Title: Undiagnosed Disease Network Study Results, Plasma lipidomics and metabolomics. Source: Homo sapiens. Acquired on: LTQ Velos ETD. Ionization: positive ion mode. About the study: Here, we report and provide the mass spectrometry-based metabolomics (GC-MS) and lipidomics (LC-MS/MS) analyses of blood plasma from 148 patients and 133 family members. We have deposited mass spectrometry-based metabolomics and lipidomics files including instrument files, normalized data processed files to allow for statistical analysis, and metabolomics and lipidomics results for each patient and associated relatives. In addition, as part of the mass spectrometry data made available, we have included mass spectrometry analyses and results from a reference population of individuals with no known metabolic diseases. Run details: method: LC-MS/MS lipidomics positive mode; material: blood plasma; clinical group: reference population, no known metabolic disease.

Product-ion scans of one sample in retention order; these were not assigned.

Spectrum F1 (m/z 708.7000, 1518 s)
323.3004 ... 3
411.4553 ... 3
623.5452 ... 3
632.7004 ... 56
648.5053 ... 7
650.7018 ... 100
651.6074 ... 6
654.3271 ... 3
663.5051 ... 20
673.5767 ... 4
689.9519 ... 5
690.6884 ... 35
691.6317 ... 11

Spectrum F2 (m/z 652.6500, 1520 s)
133.0866 ... 5
265.2735 ... 4
280.3004 ... 12
283.2631 ... 6
284.2957 ... 5
286.2752 ... 3
297.2799 ... 26
298.3116 ... 27
301.2952 ... 3
311.2954 ... 25
316.3210 ... 5
354.3747 ... 10
616.6417 ... 8
634.6512 ... 100

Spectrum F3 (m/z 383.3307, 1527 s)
81.0913 ... 1
95.1056 ... 1
107.0687 ... 1
123.0628 ... 1
135.1702 ... 1
137.0718 ... 1
157.2005 ... 2
163.1203 ... 2
175.1674 ... 1
183.1400 ... 1
193.2226 ... 1
197.1780 ... 1
211.1924 ... 1
223.1129 ... 1
239.2388 ... 1
245.2192 ... 1
247.2371 ... 2
253.2651 ... 2
257.2113 ... 1
267.2160 ... 1
269.1866 ... 1
271.2049 ... 1
281.2443 ... 1
295.1950 ... 2
309.3120 ... 1
311.3181 ... 1
323.1748 ... 4
325.1784 ... 1
327.1707 ... 6
337.2225 ... 1
341.2857 ... 1
347.2191 ... 1
355.3535 ... 1
365.2411 ... 17
366.2554 ... 1
383.3356 ... 100

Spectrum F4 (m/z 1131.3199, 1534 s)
147.0658 ... 11
149.0454 ... 70
151.0423 ... 10
184.0738 ... 20
207.0330 ... 13
221.0852 ... 100
222.0853 ... 31
223.0826 ... 12
225.0436 ... 48
226.0433 ... 15
239.0960 ... 35
266.9993 ... 12
281.0517 ... 64
282.0519 ... 30
283.0485 ... 18
285.0102 ... 26
299.0628 ... 57
300.0634 ... 28
301.0598 ... 18
341.0180 ... 44
342.0182 ... 31
343.0152 ... 22
355.0715 ... 82
356.0720 ... 59
357.0685 ... 53
358.0675 ... 18
359.0298 ... 52
360.0301 ... 29
361.0284 ... 19
400.9904 ... 11
415.0365 ... 24
416.0373 ... 19
417.0361 ... 14
429.0904 ... 28
430.0906 ... 28
431.0873 ... 15

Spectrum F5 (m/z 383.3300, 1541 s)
95.1043 ... 1
109.1271 ... 1
123.0753 ... 2
135.0863 ... 1
137.1248 ... 1
149.1318 ... 1
157.0956 ... 2
163.1546 ... 2
175.0934 ... 1
179.1173 ... 1
183.1941 ... 1
209.1222 ... 1
211.0965 ... 1
213.1302 ... 1
239.2195 ... 1
247.2095 ... 2
253.2427 ... 3
267.1006 ... 1
269.1854 ... 1
271.1576 ... 1
281.2174 ... 1
283.1235 ... 1
285.2292 ... 1
295.1721 ... 2
301.2109 ... 1
309.1367 ... 1
323.2434 ... 4
325.1707 ... 1
327.0972 ... 5
337.1537 ... 1
347.2707 ... 1
355.3533 ... 1
364.3131 ... 1
365.2943 ... 17
366.2332 ... 1
383.3297 ... 100

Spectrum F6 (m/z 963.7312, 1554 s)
291.2524 ... 22
347.2859 ... 16
655.5963 ... 100
945.8245 ... 24
946.8488 ... 4

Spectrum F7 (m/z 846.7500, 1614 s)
546.5513 ... 9
547.5506 ... 12
548.5538 ... 8
549.5698 ... 21
550.5754 ... 31
551.5659 ... 29
572.5775 ... 9
573.5807 ... 15
574.5908 ... 8
575.5739 ... 11
577.6188 ... 3
600.6007 ... 11
601.6153 ... 17
602.6516 ... 3
603.6380 ... 6
811.8311 ... 16
829.0213 ... 9
829.8610 ... 100

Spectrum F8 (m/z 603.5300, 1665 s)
135.1674 ... 16
149.1930 ... 14
163.2071 ... 11
164.1874 ... 4
175.1969 ... 5
191.2206 ... 3
205.2404 ... 3
245.2965 ... 9
246.2911 ... 11
247.3003 ... 21
248.2912 ... 6
249.2102 ... 4
263.2797 ... 27
264.3305 ... 24
265.3211 ... 100
266.3134 ... 24
301.3145 ... 4
302.3019 ... 3
319.3568 ... 42
320.3439 ... 50
321.3648 ... 30
323.3253 ... 5
337.3110 ... 6
338.3230 ... 7
339.3324 ... 28
340.3504 ... 16
341.3160 ... 4
510.5694 ... 13
527.6078 ... 4
528.5960 ... 36
529.5938 ... 23
545.6374 ... 5
546.6049 ... 38
547.6027 ... 15
584.6420 ... 12
585.6827 ... 5

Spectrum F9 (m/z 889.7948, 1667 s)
327.2827 ... 10
341.1923 ... 9
371.2404 ... 12
459.3382 ... 14
473.3244 ... 11
523.4158 ... 10
531.6651 ... 13
549.5748 ... 17
551.5193 ... 10
565.5681 ... 17
566.9612 ... 13
574.2751 ... 16
578.6425 ... 15
585.5440 ... 14
589.0925 ... 17
589.7513 ... 21
590.7520 ... 50
591.6544 ... 17
592.7363 ... 38
601.6976 ... 20
602.7390 ... 73
604.3289 ... 14
607.6446 ... 100
608.8452 ... 14
609.6536 ... 24
615.5376 ... 24
633.6673 ... 10
634.7471 ... 12
678.8804 ... 8
729.7526 ... 9
771.3852 ... 19
845.6567 ... 14
859.6992 ... 21
870.8831 ... 9
871.8475 ... 39
872.8914 ... 55

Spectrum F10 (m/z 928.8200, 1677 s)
577.6195 ... 15
578.6194 ... 28
579.5905 ... 10
603.6231 ... 9
604.6248 ... 18
605.7053 ... 8
626.6324 ... 7
627.6872 ... 12
628.6194 ... 25
629.6116 ... 14
630.6199 ... 6
631.6425 ... 3
653.6876 ... 9
654.6428 ... 24
655.6422 ... 11
892.8629 ... 7
893.9244 ... 6
910.9396 ... 100
911.8628 ... 86

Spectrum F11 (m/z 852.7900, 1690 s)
551.6916 ... 29
552.6101 ... 67
553.5802 ... 67
577.6567 ... 29
578.6547 ... 92
579.5938 ... 100
835.8970 ... 15

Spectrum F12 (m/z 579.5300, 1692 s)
266.3176 ... 100
267.3254 ... 6
313.3532 ... 15
314.3365 ... 20
321.3264 ... 17
322.3522 ... 22
504.5777 ... 21
522.6656 ... 6
